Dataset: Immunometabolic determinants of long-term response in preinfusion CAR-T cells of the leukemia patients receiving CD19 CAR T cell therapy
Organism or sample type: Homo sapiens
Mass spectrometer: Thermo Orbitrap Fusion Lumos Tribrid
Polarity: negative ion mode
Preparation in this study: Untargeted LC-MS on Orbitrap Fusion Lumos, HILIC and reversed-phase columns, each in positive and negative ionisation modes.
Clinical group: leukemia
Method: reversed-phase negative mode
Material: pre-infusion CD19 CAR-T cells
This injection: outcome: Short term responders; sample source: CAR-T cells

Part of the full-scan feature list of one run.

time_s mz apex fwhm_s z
50 371.9014 7.9e5 2 -
50 394.8912 6.8e5 2 1
50 702.8791 6.3e5 2 -
50 507.8763 6.2e5 2 1
50 582.8809 5.5e5 2 -
50 365.8884 5.3e5 3 -
50 446.9056 5.2e5 3 -
50 378.9188 5.1e5 2 -
50 514.8936 5.0e5 2 -
50 770.8668 4.9e5 2 -
50 650.8687 4.2e5 3 -
50 342.8732 4.1e5 2 -
50 410.8608 3.9e5 2 -
50 643.8516 3.8e5 2 -
52 202.0898 5.5e6 3 -
52 202.4758 6.4e5 2 -
52 246.9453 4.9e5 5 -
53 314.9329 7.3e5 5 -
53 690.8804 4.0e6 4 1
53 929.3393 1.4e6 3 2
53 963.3326 1.1e6 3 -
53 691.3823 1.1e6 3 2
53 1276.7616 8.6e5 3 1
53 997.3264 8.2e5 3 -
53 937.3256 7.9e5 3 2
53 201.3518 7.6e5 6 -
53 801.3513 7.4e5 3 -
53 202.8097 7.0e5 7 -
53 1002.1501 5.0e5 2 -
53 1087.4762 4.8e5 3 -
53 1235.2845 4.2e5 3 -
54 452.9236 3.0e7 4 1
54 520.9110 3.0e7 4 1
54 588.8986 2.9e7 4 1
54 656.8865 2.0e7 4 1
54 724.8740 1.8e7 4 1
54 792.8616 1.4e7 4 1
54 860.8492 9.9e6 4 1
54 928.8370 6.7e6 4 1
54 758.8678 5.5e6 4 1
54 996.8247 4.8e6 4 -
54 826.8558 4.6e6 4 1
54 894.8434 4.2e6 4 1
54 604.8730 4.1e6 4 -
54 672.8607 3.6e6 4 -
54 536.8852 3.5e6 4 1
54 1064.8125 3.4e6 3 1
54 740.8482 3.1e6 4 -
54 962.8308 3.0e6 3 -
54 808.8359 3.0e6 4 1
54 1132.8006 2.8e6 3 1
54 834.8432 2.6e6 4 1
54 800.8489 2.6e6 4 -
54 868.8364 2.6e6 3 1
54 766.8551 2.5e6 4 1
54 1030.8179 2.2e6 3 1
54 876.8232 2.1e6 4 -
54 936.8245 2.0e6 3 1
54 698.8679 1.9e6 4 -
54 759.3696 1.7e6 4 -
54 1004.8119 1.7e6 3 -
54 1200.7878 1.7e6 3 1
54 970.8182 1.7e6 3 1
54 861.3511 1.7e6 3 2
54 1166.7932 1.6e6 3 1
54 827.3576 1.6e6 3 2
54 1268.7755 1.5e6 2 -
54 1038.8062 1.5e6 3 -
54 1072.8001 1.3e6 3 -
54 895.3450 1.3e6 3 -
54 1234.7792 1.2e6 3 1
54 1140.7877 1.2e6 3 -
54 1174.7807 1.2e6 2 -
54 1302.7672 1.1e6 2 -
54 1080.7860 1.1e6 3 -
54 869.3383 1.0e6 2 2
54 1208.7737 9.5e5 2 1
54 1336.7627 9.3e5 3 1
54 1242.7683 8.8e5 3 1
54 1216.7614 7.7e5 2 -
54 903.3320 7.6e5 3 -
54 835.3444 7.5e5 3 2
54 1031.3201 7.0e5 3 2
54 1070.1383 6.9e5 2 -
54 1310.7558 6.8e5 4 -
54 910.8174 6.6e5 2 -
54 1404.7533 6.5e5 3 -
54 1148.7744 6.3e5 3 -
54 1047.4759 6.1e5 3 -
54 1201.2886 5.6e5 2 2
54 1344.7487 5.5e5 3 -
54 1370.7558 5.3e5 3 -
54 1115.4626 5.3e5 2 -
54 1141.2884 5.2e5 3 -
54 1099.3078 5.2e5 3 2
54 978.8048 5.1e5 3 -
54 1115.7928 5.0e5 3 -
54 1167.2946 5.0e5 3 2
54 1046.7927 5.0e5 2 1
54 1039.3081 4.9e5 2 -
54 1110.1382 4.7e5 3 -
54 1182.7687 4.7e5 2 1
54 1243.2708 4.5e5 2 2
54 1143.4506 4.5e5 2 -
54 1303.2716 4.4e5 3 -
54 1352.7394 4.3e5 2 -
54 1209.2756 4.2e5 2 2
54 606.8731 4.0e5 3 -
54 1138.4603 3.9e5 2 -
54 1412.7399 3.6e5 3 -
55 248.9608 2.8e7 4 1
55 316.9484 2.8e7 4 1
55 384.9361 2.4e7 4 1
55 112.9858 2.4e7 4 1
55 180.9735 6.5e6 4 1
55 202.0931 4.1e6 8 -
55 526.8771 3.8e6 2 -
55 468.8975 2.9e6 4 -
55 202.4736 1.9e6 4 -
55 201.6823 1.4e6 5 -
55 400.9099 1.4e6 4 -
55 178.2920 1.2e6 3 -
55 332.9226 9.1e5 4 -
55 264.9349 4.4e5 5 -
55 201.0717 4.4e5 6 -
55 719.8597 4.1e5 2 -
56 254.9268 8.3e6 2 -
56 164.9574 6.7e6 2 -
56 322.9144 6.4e6 2 -
56 458.8895 4.9e6 2 -
56 578.8695 3.0e6 2 -
56 232.9447 2.3e6 2 -
56 646.8572 1.8e6 2 -
56 134.0475 1.7e6 5 -
56 714.8451 1.2e6 2 -
56 580.8670 9.6e5 3 -
56 782.8325 7.3e5 2 -
56 850.8198 3.6e5 2 -
56 202.0644 8.2e6 5 -
56 306.9196 4.9e6 2 -
56 238.9320 4.3e6 2 -
56 510.8819 3.5e6 2 -
56 442.8946 3.4e6 2 -
56 374.9070 3.4e6 2 -
56 244.8979 3.3e6 2 -
56 202.0963 3.1e6 4 -
56 102.9570 2.8e6 2 -
56 202.0578 1.8e6 3 -
56 202.0993 1.6e6 4 -
56 202.0517 1.5e6 3 -
56 308.9166 1.4e6 2 -
56 201.6875 1.3e6 4 -
56 202.1026 1.3e6 5 -
56 512.8792 1.2e6 2 -
56 202.0551 1.1e6 5 -
56 434.8627 1.0e6 2 -
56 808.3123 9.9e5 4 -
56 376.8102 4.0e5 3 -
57 278.8300 2.5e6 2 -
57 202.0612 2.4e6 4 -
57 276.8330 1.8e6 2 -
57 218.8742 1.4e6 2 -
57 220.8715 1.2e6 2 -
57 280.8272 1.0e6 2 -
57 222.9161 9.2e5 3 -
57 420.7713 8.1e5 2 -
58 502.6336 1.6e6 2 -
58 526.6598 1.5e6 2 -
58 528.6569 1.5e6 2 -
58 500.6365 1.3e6 2 -
58 586.6155 1.2e6 2 -
58 562.5890 1.2e6 2 -
58 558.5947 1.0e6 2 -
58 584.6188 8.3e5 2 -
58 644.5745 6.8e5 2 -
58 452.7066 5.6e5 2 -
58 642.5778 5.1e5 2 -
58 454.7038 4.8e5 2 -
58 518.6069 4.7e5 2 -
58 542.6327 4.4e5 2 -
58 602.5878 4.2e5 2 -
58 498.6794 3.8e5 2 -
58 394.7478 3.6e5 2 -
58 134.8951 1.7e7 5 -
58 268.8014 8.0e6 3 -
58 136.8922 5.7e6 5 -
58 270.7985 5.1e6 3 -
58 266.8044 5.0e6 3 -
58 160.8428 4.6e6 11 -
58 162.8397 4.6e6 7 -
58 155.8663 4.0e6 5 -
58 156.9256 3.9e6 3 -
58 212.8872 3.6e6 3 -
58 330.8019 2.9e6 2 -
58 410.7426 2.9e6 3 -
58 152.8842 2.9e6 2 -
58 272.8432 2.8e6 2 -
58 270.8461 2.8e6 2 -
58 150.8871 2.7e6 2 -
58 210.8424 2.7e6 2 -
58 234.8692 2.6e6 4 -
58 352.7838 2.5e6 3 -
58 214.8843 2.2e6 3 -
58 328.8048 2.2e6 2 -
58 326.7603 2.2e6 2 -
58 208.8452 2.1e6 2 -
58 294.8250 2.1e6 3 -
58 468.7010 2.1e6 3 -
58 388.7607 2.1e6 2 -
58 350.7868 2.0e6 3 -
58 237.0919 1.9e6 5 -
58 292.8280 1.9e6 3 -
58 135.8953 1.9e6 4 -
58 236.8664 1.8e6 4 -
58 408.7455 1.8e6 2 -
58 412.7396 1.7e6 3 -
58 470.6983 1.7e6 3 -
58 328.7574 1.6e6 2 -
58 272.7955 1.5e6 3 -
58 212.8397 1.4e6 2 -
58 444.6747 1.4e6 2 -
58 386.7636 1.4e6 2 -
58 442.6777 1.4e6 2 -
58 332.7991 1.4e6 2 -
58 392.8025 1.3e6 3 -
58 390.8054 1.3e6 3 -
58 354.7809 1.3e6 3 -
58 390.7578 1.3e6 2 -
58 504.6305 1.3e6 2 -
58 472.7429 1.2e6 2 -
58 384.7191 1.2e6 2 -
58 386.7161 1.2e6 2 -
58 412.7873 1.1e6 2 -
58 446.6718 1.0e6 2 -
58 324.7631 1.0e6 2 -
58 466.7039 9.6e5 3 -
58 530.7018 9.2e5 2 -
58 295.0505 9.1e5 3 -
58 274.8402 9.0e5 2 -
58 450.7611 9.0e5 2 -
58 157.8635 8.9e5 8 -
58 414.7845 8.6e5 3 -
58 132.9007 8.0e5 5 -
58 530.6538 7.8e5 3 -
58 470.7457 7.6e5 2 -
58 284.7755 7.2e5 2 -
58 588.6602 7.2e5 2 -
58 472.6952 7.0e5 3 -
58 524.6631 7.0e5 2 -
58 354.8287 7.0e5 3 -
58 330.7544 6.7e5 2 -
58 448.7641 6.6e5 2 -
58 474.7399 6.4e5 2 -
58 296.8220 6.3e5 3 -
58 414.7366 6.3e5 3 -
58 588.6129 6.0e5 2 -
58 388.7132 5.9e5 2 -
58 446.7195 5.9e5 2 -
58 504.6779 5.9e5 2 -
58 532.6987 5.7e5 2 -
58 528.7046 5.4e5 2 -
58 486.6704 5.2e5 2 -
58 282.7785 5.2e5 2 -
58 392.7533 5.1e5 3 -
58 137.8923 5.0e5 7 -
58 356.8256 5.0e5 4 -
58 506.6732 4.9e5 2 -
58 484.6737 4.9e5 2 -
58 508.7194 4.9e5 2 -
58 426.7164 4.8e5 2 -
58 181.9667 4.8e5 2 -
58 552.6837 4.6e5 3 -
58 286.7727 4.6e5 2 -
58 590.6575 4.5e5 2 -
58 132.0307 4.5e5 3 -
58 494.7248 4.3e5 3 -
58 346.7761 4.2e5 2 -
58 452.7583 4.2e5 2 -
58 216.8814 4.1e5 2 -
58 448.7163 3.7e5 2 -
58 460.6489 3.7e5 2 -
58 394.7994 3.7e5 3 -
58 428.7135 3.6e5 2 -
58 368.7575 3.6e5 3 -
58 404.7346 3.6e5 2 -
58 278.8591 3.6e5 5 -
59 197.8094 5.1e7 12 1
59 195.8125 4.0e7 12 1
59 154.9288 1.3e7 4 -
59 274.8879 2.3e6 3 -
59 193.8169 2.2e6 12 -
59 332.8467 1.7e6 3 -
59 201.8084 1.6e6 8 -
59 164.8368 1.4e6 9 -
59 136.9181 1.2e6 4 -
59 124.0078 1.2e6 3 -
59 334.8437 1.1e6 3 -
59 276.8848 7.4e5 5 -
59 256.8773 6.2e5 5 -
59 452.8060 5.1e5 4 -
59 474.7879 5.0e5 3 -
59 416.8292 4.5e5 3 -
59 396.8442 3.9e5 4 -
59 476.7849 3.9e5 4 -
59 138.9152 3.7e5 4 -
59 532.7463 3.6e5 3 -
60 216.9290 4.6e6 5 -
60 132.9468 4.1e6 7 -
60 174.8403 2.3e6 7 -
60 198.9194 2.2e6 4 -
60 134.9438 1.6e6 3 -
60 394.8471 1.2e6 4 -
60 209.8089 7.8e5 7 -
60 207.8115 6.4e5 7 -
60 211.8060 4.0e5 6 -
60 128.0358 3.7e5 2 -
61 146.0465 2.4e6 3 1
61 215.0333 5.2e5 6 -
61 219.0461 4.1e5 3 -
61 194.9479 3.2e6 6 -
61 176.9367 2.7e6 6 -
61 336.8885 2.1e6 4 -
61 415.0640 2.1e6 3 1
61 217.0490 1.4e6 3 -
61 116.9289 1.2e6 4 -
61 314.9065 1.0e6 5 -
61 456.8478 8.9e5 3 -
61 257.8122 6.4e5 7 -
61 535.0231 6.3e5 3 1
61 434.8657 5.5e5 3 -
61 318.8779 5.1e5 4 -
61 473.0227 3.7e5 3 1
62 357.1051 2.0e7 4 1
62 477.0642 3.0e6 3 1
62 172.8432 2.3e6 7 -
62 455.0825 1.2e6 3 1
62 597.0238 8.5e5 3 1
62 202.0579 7.4e5 5 -
62 176.8375 7.4e5 8 -
62 259.8090 7.0e5 5 -
62 221.8352 6.9e5 13 -
62 223.8323 4.0e5 12 -
63 202.0613 5.6e5 7 -
63 445.0549 4.0e5 4 1
64 135.8954 1.0e6 3 -
64 177.8456 6.0e5 12 -
67 162.8400 2.5e6 6 -
67 179.8427 6.5e5 12 -
67 201.8041 4.7e6 6 -
71 565.0492 4.6e5 8 -
71 112.9860 4.4e5 3 -
72 125.8737 5.2e5 7 -
72 202.0900 9.5e5 4 -
72 202.0932 6.5e5 4 -
73 377.0865 9.5e6 2 1
73 116.9287 9.2e6 33 -
73 341.1096 6.0e6 3 1
73 387.1153 3.9e6 3 1
73 205.8393 3.4e6 8 1
73 439.0868 2.7e6 2 1
73 322.0453 1.9e6 3 1
73 215.8688 1.1e6 19 -
73 117.9288 1.1e6 50 1
73 209.8339 9.8e5 8 -
73 217.8658 7.2e5 19 -
73 196.8963 7.1e5 14 -
73 459.0459 6.3e5 2 1
73 429.9980 6.1e5 2 1
73 127.8706 4.9e5 2 -
73 497.0457 4.1e5 2 1
73 445.0741 3.7e5 2 1
73 435.0452 3.7e5 2 1
73 114.9344 3.7e5 6 -
73 159.8606 3.6e5 7 -
74 202.0994 3.7e5 4 -
75 134.0474 1.7e6 239 -
76 606.0755 2.1e6 4 1
78 112.9859 5.3e5 10 -
79 218.8174 1.1e6 4 -
79 220.8144 1.1e6 4 1
79 558.0651 4.5e5 5 1
79 125.8734 4.0e5 3 -
81 133.0145 7.6e5 5 1
83 112.9858 5.6e5 2 -
87 125.8733 4.3e5 7 -
88 323.0288 4.9e6 5 1
89 348.1683 1.0e6 3 1
89 134.8948 6.3e5 6 -
89 123.9465 4.5e5 4 -
89 394.1737 4.1e5 3 1
89 270.0522 3.9e5 4 1
89 207.0438 3.7e5 3 -
89 141.9127 3.6e5 4 -
89 269.0445 3.8e5 4 -
93 125.8733 5.4e5 4 -
94 197.8087 2.4e6 4 1
94 195.8115 1.9e6 4 -
94 205.8391 1.6e6 4 1
94 273.8273 1.1e6 2 -
94 275.8241 1.1e6 2 -
